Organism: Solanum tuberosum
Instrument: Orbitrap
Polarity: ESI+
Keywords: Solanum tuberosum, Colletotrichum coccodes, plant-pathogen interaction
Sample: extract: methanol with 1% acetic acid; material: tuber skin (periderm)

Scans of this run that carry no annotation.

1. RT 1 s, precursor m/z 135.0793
83.0248 3
84.0325 13
93.0453 100
94.0531 90
135.0792 67

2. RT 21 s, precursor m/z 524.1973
119.0491 9
123.0440 17
136.0757 68
147.0439 11
148.0602 8
165.0545 66
182.0812 100
182.8797 4
248.0820 7
504.9348 4

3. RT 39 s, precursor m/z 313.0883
143.0014 7
151.0364 10
161.0117 9
163.0383 10
249.0280 7
262.0590 5
266.9096 6
267.0380 18
290.0551 6
313.0887 100

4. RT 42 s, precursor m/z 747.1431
145.0285 10
163.0385 100
237.0065 47
255.0170 39
273.0275 40
393.0501 16
411.0596 13
429.0678 23
729.1292 10
747.1458 73

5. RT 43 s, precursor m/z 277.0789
57.0126 5
82.8912 5
117.1212 5
144.1017 9
197.8888 6
215.9016 13
253.8828 12
277.0788 100

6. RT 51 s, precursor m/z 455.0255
135.0438 12
145.0281 10
163.0387 100
234.9670 8
252.9787 17
302.9943 4
330.9889 6
363.0152 4
409.0199 26
455.0269 5

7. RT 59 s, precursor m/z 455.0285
117.0334 4
135.0439 10
145.0283 13
163.0387 100
252.9789 9
349.9858 6
377.9816 23
395.9917 8
409.0197 5
432.0117 8

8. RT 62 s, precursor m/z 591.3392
55.0118 3
118.0863 100
165.0544 6
222.1118 31
384.3648 4
425.7132 3
474.2586 63
512.1332 3

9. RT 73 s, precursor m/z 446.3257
98.0965 4
117.0334 6
118.0370 3
145.0281 36
146.0314 32
149.0596 2
177.0543 87
178.0576 92
354.0888 3
446.3254 100

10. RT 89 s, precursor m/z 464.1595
103.0548 11
131.0494 100
163.0755 53

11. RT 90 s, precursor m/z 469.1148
74.0970 2
103.0548 12
131.0495 85
140.0684 20
144.9933 8
163.0755 18
185.0422 14
185.0577 46
307.0454 60
469.1147 100

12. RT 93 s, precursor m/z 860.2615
91.9694 5
119.0489 16
124.0395 8
147.0444 19
175.0391 60
207.0652 100
247.2689 3
369.1176 4
724.4051 3
807.0325 4

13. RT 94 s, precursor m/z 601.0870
159.0806 7
163.0389 14
187.0759 7
237.0069 12
249.1121 100
250.1155 93
255.0176 17
267.1230 8
268.1259 7
273.0280 21

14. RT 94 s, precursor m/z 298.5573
84.9601 4
117.0340 5
135.0443 13
145.0286 10
161.0121 4
163.0390 100
203.0223 4
237.0072 21
255.0174 11
273.0287 10

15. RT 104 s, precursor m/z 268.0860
56.9658 5
171.0332 5
189.0435 12
227.0586 41
238.0002 4
245.0699 100
263.0800 71

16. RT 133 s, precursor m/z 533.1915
91.9695 25
128.9858 18
170.9963 27
189.0076 31
231.0181 18
249.0278 100
267.0372 13
291.0379 32
367.1421 12
487.1850 81

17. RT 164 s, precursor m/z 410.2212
211.0629 7
217.0741 6
229.0748 39
231.0690 6
247.0854 38
269.1057 6
333.1765 8
351.1841 35
369.1945 73
387.2057 100

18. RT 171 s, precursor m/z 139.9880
56.9655 7
57.9356 5
74.0972 100
82.0633 2
98.9848 3
114.0892 19
116.9722 26

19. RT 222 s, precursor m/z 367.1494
69.0711 2
190.2231 2
331.1739 2
367.1497 100

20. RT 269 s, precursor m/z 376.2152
57.0526 5
91.9697 9
220.9315 7
317.1794 29
335.1890 100
353.1987 34

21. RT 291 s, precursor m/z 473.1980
154.9417 18
172.9529 25
190.9634 13
210.9675 8
228.9780 13
319.1950 8
337.2057 18
417.3087 7
455.1881 16
473.1970 100

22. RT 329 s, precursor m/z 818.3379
57.0345 25
131.0340 100
135.0803 9
173.0966 23
265.1068 30
488.3593 5
531.0452 5
577.2421 13
592.5333 5
818.3320 15

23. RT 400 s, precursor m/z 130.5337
72.9379 2
77.9994 4
84.0451 3
87.0048 100
96.0100 21
113.9641 27

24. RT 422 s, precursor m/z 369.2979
369.1479 12
369.2608 11
369.2987 100
369.3810 5

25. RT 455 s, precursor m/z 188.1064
65.0271 9
106.0534 46
107.0613 14
121.9668 22
123.9649 15
123.9825 31
146.9982 16
147.0671 18
147.0797 29
165.0089 100

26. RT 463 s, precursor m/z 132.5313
65.0269 20
89.0026 78
91.0297 37
92.0376 37
93.0453 20
98.0077 100
105.0451 15
106.0530 16
107.0483 15
117.9598 22

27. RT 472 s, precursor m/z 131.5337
62.9300 7
85.0767 4
88.0049 68
91.0297 29
97.0101 100
106.0152 12
111.0205 4
115.9644 20
116.9724 9
121.9664 6

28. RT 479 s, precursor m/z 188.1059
65.0269 14
106.0531 60
107.0610 20
121.9664 22
123.9648 15
123.9821 37
146.9978 16
147.0667 34
147.0793 40
165.0085 100

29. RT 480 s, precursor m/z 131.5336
62.9299 10
85.0765 6
88.0048 81
91.0296 55
97.0099 100
106.0151 11
107.9506 4
115.9643 25
116.9722 10
121.9662 8

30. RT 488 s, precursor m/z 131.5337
62.9300 8
85.0768 4
86.0971 3
88.0049 66
91.0297 64
97.0101 100
106.0153 10
115.9644 21
116.9723 8
121.9662 6

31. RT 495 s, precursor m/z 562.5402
89.0602 100
90.9771 18
120.0290 7
133.0857 31
195.1224 99
346.2261 7
363.3117 11
375.2545 7
547.8086 9
562.5392 17

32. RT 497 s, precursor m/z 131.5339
62.9300 10
78.9995 4
85.0768 6
88.0050 79
91.0298 94
97.0102 100
106.0154 11
115.9645 24
116.9724 9
121.9667 9

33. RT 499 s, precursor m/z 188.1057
65.0268 8
106.0529 33
107.0608 13
121.9663 20
123.9644 13
123.9819 32
146.9977 17
147.0665 22
147.0790 28
165.0083 100

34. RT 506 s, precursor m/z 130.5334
72.9378 3
77.9993 5
87.0046 100
96.0098 13
113.9639 28

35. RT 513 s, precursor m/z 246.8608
72.9253 4
145.0062 6
180.8881 6
190.0631 7
201.0066 5
201.0804 5
208.8829 12
219.0903 100
224.0336 6
226.8932 45

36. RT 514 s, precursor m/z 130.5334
71.9301 4
72.9378 3
77.9993 4
87.0046 100
89.9404 3
96.0098 15
107.9508 3
113.9639 26
125.9611 7

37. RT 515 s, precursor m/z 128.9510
69.9348 11
70.9424 5
83.0496 5
86.0070 100
87.9449 8
95.0124 21
105.9555 9
111.9686 28
112.0999 7
123.9657 17
